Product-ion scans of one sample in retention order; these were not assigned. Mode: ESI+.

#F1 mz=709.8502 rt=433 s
strong (>30%): 365.1364 366.1395
medium (5-30%): 117.0862 157.1203 175.1297 195.1445 204.1515 215.1469 224.1677 447.2908

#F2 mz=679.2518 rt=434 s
strong (>30%): 337.1029 365.1354
medium (5-30%): 338.1074 366.1401
weak (<5%): 217.1280 339.1118 367.1427 396.3129 677.4417 677.5211

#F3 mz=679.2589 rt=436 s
strong (>30%): 337.1044 365.1360
medium (5-30%): 338.1102 366.1388
weak (<5%): 175.1304 240.9370 283.2598 339.1135 367.1432 676.5096

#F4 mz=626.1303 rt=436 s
strong (>30%): 623.0317
medium (5-30%): 541.0086 622.0273 624.0331
weak (<5%): 117.0868 476.9968 477.9821 478.9897 540.0022 559.0236

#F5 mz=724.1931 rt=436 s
strong (>30%): 81.0642 166.1264 261.1335 337.1101 551.3322 552.3326 607.3826 663.4534 664.4520 721.6200

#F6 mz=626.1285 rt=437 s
strong (>30%): 623.0317
medium (5-30%): 622.0276 624.0342
weak (<5%): 117.0839 175.1299 233.1725 331.9518 540.0066 541.0151 559.0147

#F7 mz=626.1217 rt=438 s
strong (>30%): 623.0315
medium (5-30%): 622.0299 624.0325
weak (<5%): 117.0887 233.1749 476.9987 477.9861 540.0166 541.0122 559.0148

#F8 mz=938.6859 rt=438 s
strong (>30%): 175.1289 233.1741
medium (5-30%): 81.0653 117.0851 166.1252 224.1675 234.1742 262.1958 349.2646 378.2775

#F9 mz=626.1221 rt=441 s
strong (>30%): 623.0328
medium (5-30%): 117.0861 245.9373 541.0087 622.0287 624.0369
weak (<5%): 175.1308 233.1733 269.9360 393.9670

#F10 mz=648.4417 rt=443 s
strong (>30%): 337.1043
medium (5-30%): 338.1093 648.4343
weak (<5%): 99.0747 117.0859 137.0999 166.1261 173.1128 233.1765 337.1493

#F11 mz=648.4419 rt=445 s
strong (>30%): 337.1040
medium (5-30%): 338.1053 648.4402
weak (<5%): 87.0377 99.0779 117.0867 166.1259 175.1344 339.1089

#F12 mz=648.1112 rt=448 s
strong (>30%): 337.1022
medium (5-30%): 338.1062 648.1060
weak (<5%): 145.9487 151.8631 214.1170 228.8174 255.1347 590.3851 645.3669

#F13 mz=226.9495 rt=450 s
strong (>30%): 90.9705 158.9592
medium (5-30%): 105.0285 114.9534 143.9546 154.9627 184.9778 186.9794 212.0939 226.9480

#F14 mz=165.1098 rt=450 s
strong (>30%): 165.1114
medium (5-30%): 83.0542 124.0803 148.0858
weak (<5%): 82.0573 105.0285 122.0935 149.0824 149.0902

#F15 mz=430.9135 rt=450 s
strong (>30%): 158.9614 226.9507
medium (5-30%): 90.9692 143.0822 178.8807 226.9137 311.2918 312.2930 388.2129 429.1748

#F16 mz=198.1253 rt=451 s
strong (>30%): 91.0476 198.1243
medium (5-30%): 113.9315 137.0981 139.0851 155.9633 164.9824 166.0726 173.9781 181.0966

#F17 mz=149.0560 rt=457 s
strong (>30%): 105.0284 149.0556
medium (5-30%): 90.8952 96.0482 116.9715 123.9568 130.9603 138.0538

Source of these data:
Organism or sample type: Homo sapiens
Instrument: maXis
Sample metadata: material: skin; clinical group: healthy
Project: DrugMetabolism
